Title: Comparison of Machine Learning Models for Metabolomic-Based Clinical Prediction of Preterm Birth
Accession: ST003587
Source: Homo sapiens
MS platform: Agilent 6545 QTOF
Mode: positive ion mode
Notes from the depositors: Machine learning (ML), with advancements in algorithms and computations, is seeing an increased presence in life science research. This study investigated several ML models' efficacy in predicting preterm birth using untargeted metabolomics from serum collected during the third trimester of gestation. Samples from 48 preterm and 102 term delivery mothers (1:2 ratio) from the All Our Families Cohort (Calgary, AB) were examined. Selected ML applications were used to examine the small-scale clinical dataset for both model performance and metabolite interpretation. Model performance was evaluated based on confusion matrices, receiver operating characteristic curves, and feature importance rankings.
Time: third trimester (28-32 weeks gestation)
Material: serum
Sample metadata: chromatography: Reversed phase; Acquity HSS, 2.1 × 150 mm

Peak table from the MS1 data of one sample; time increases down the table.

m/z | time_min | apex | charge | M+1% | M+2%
600.880 | 0.82 | 7.9e2 | - | - | -
872.829 | 0.82 | 7.3e2 | - | - | -
940.816 | 0.82 | 5.7e2 | - | - | -
106.951 | 0.82 | 5.2e2 | - | - | -
448.178 | 0.83 | 2.1e3 | - | - | -
378.899 | 0.83 | 1.1e3 | - | - | -
310.912 | 0.83 | 7.2e2 | - | - | -
484.053 | 0.83 | 3.9e3 | - | - | -
454.202 | 0.83 | 1.7e3 | - | - | -
476.183 | 0.83 | 8.4e2 | - | - | -
620.026 | 0.83 | 5.4e2 | - | - | -
302.073 | 0.83 | 5.4e2 | - | - | -
420.884 | 0.84 | 4.0e3 | - | - | -
488.871 | 0.84 | 2.7e3 | - | - | -
692.833 | 0.84 | 2.4e3 | - | - | -
556.858 | 0.84 | 2.2e3 | - | - | -
624.845 | 0.84 | 2.0e3 | - | - | -
552.040 | 0.84 | 8.6e2 | - | - | -
198.974 | 0.84 | 5.5e2 | - | - | -
352.896 | 0.84 | 3.7e3 | - | - | -
284.909 | 0.84 | 1.3e3 | - | - | -
553.167 | 0.84 | 1.1e3 | - | - | -
478.842 | 0.84 | 1.1e3 | - | - | -
354.893 | 0.84 | 9.6e2 | - | - | -
546.829 | 0.84 | 9.2e2 | - | - | -
673.168 | 0.84 | 7.0e2 | - | - | -
410.855 | 0.85 | 1.5e3 | - | - | -
412.852 | 0.85 | 1.1e3 | - | - | -
342.868 | 0.85 | 9.6e2 | - | - | -
232.896 | 0.85 | 9.4e2 | - | - | -
344.864 | 0.85 | 6.6e2 | - | - | -
480.839 | 0.85 | 6.0e2 | - | - | -
274.880 | 0.85 | 8.1e2 | - | - | -
400.825 | 0.85 | 7.0e2 | - | - | -
402.823 | 0.85 | 6.6e2 | - | - | -
276.878 | 0.85 | 5.3e2 | - | - | -
364.052 | 0.86 | 7.3e2 | - | - | -
208.891 | 0.87 | 1.1e3 | - | - | -
206.894 | 0.87 | 2.0e3 | - | - | -
317.157 | 0.87 | 6.1e2 | - | - | -
391.120 | 0.87 | 6.0e2 | - | - | -
392.794 | 0.88 | 7.1e2 | - | - | -
264.852 | 0.88 | 7.7e2 | - | - | -
266.849 | 0.88 | 7.1e2 | - | - | -
249.107 | 0.89 | 6.0e2 | - | - | -
219.027 | 0.90 | 1.3e3 | - | - | -
383.115 | 0.90 | 2.0e3 | - | - | -
490.651 | 0.90 | 6.5e2 | - | - | -
156.042 | 0.90 | 6.5e2 | - | - | -
129.102 | 0.90 | 5.4e2 | - | - | -
254.823 | 0.91 | 2.3e3 | - | - | -
372.736 | 0.91 | 1.3e3 | - | - | -
432.692 | 0.91 | 1.1e3 | - | - | -
312.781 | 0.91 | 9.0e2 | - | - | -
152.022 | 0.91 | 8.5e2 | - | - | -
138.906 | 0.91 | 7.0e2 | - | - | -
488.653 | 0.91 | 5.4e2 | - | - | -
494.841 | 0.91 | 5.3e2 | - | - | -
196.865 | 0.92 | 1.9e3 | - | - | -
314.778 | 0.92 | 1.5e3 | - | - | -
430.695 | 0.92 | 1.2e3 | - | - | -
374.733 | 0.92 | 1.2e3 | - | - | -
82.945 | 0.92 | 1.2e3 | - | - | -
88.075 | 0.92 | 8.2e2 | - | - | -
316.110 | 0.92 | 5.4e2 | - | - | -
256.820 | 0.92 | 3.1e3 | - | - | -
258.817 | 0.92 | 1.4e3 | - | - | -
316.775 | 0.92 | 1.0e3 | - | - | -
96.922 | 0.92 | 8.5e2 | - | - | -
378.924 | 0.92 | 5.6e2 | - | - | -
198.862 | 0.93 | 1.6e3 | - | - | -
154.059 | 0.93 | 9.0e2 | - | - | -
370.740 | 0.93 | 6.7e2 | - | - | -
230.953 | 0.93 | 6.5e2 | - | - | -
376.927 | 0.93 | 6.5e2 | - | - | -
200.859 | 0.93 | 6.4e2 | - | - | -
191.041 | 0.94 | 1.2e3 | - | - | -
116.107 | 0.94 | 8.5e2 | - | - | -
134.118 | 0.95 | 3.1e3 | - | - | -
121.067 | 0.95 | 1.7e3 | - | - | -
320.966 | 0.95 | 6.0e2 | - | - | -
172.169 | 0.95 | 5.6e2 | - | - | -
398.005 | 0.95 | 5.6e2 | - | - | -
102.092 | 0.95 | 2.8e3 | - | - | -
365.300 | 0.95 | 2.1e3 | - | - | -
143.117 | 0.95 | 1.1e3 | - | - | -
123.092 | 0.95 | 1.0e3 | - | - | -
98.097 | 0.95 | 1.0e3 | - | - | -
100.112 | 0.95 | 8.2e2 | - | - | -
204.159 | 0.95 | 7.0e2 | - | - | -
146.092 | 0.95 | 6.8e2 | - | - | -
162.050 | 0.95 | 6.0e2 | - | - | -
180.101 | 0.96 | 2.0e3 | - | - | -
208.154 | 0.96 | 1.9e3 | - | - | -
169.058 | 0.96 | 1.5e3 | - | - | -
136.112 | 0.96 | 1.5e3 | - | - | -
218.175 | 0.96 | 1.1e3 | - | - | -
318.969 | 0.96 | 9.4e2 | - | - | -
395.302 | 0.96 | 7.5e2 | - | - | -
246.206 | 0.96 | 6.1e2 | - | - | -
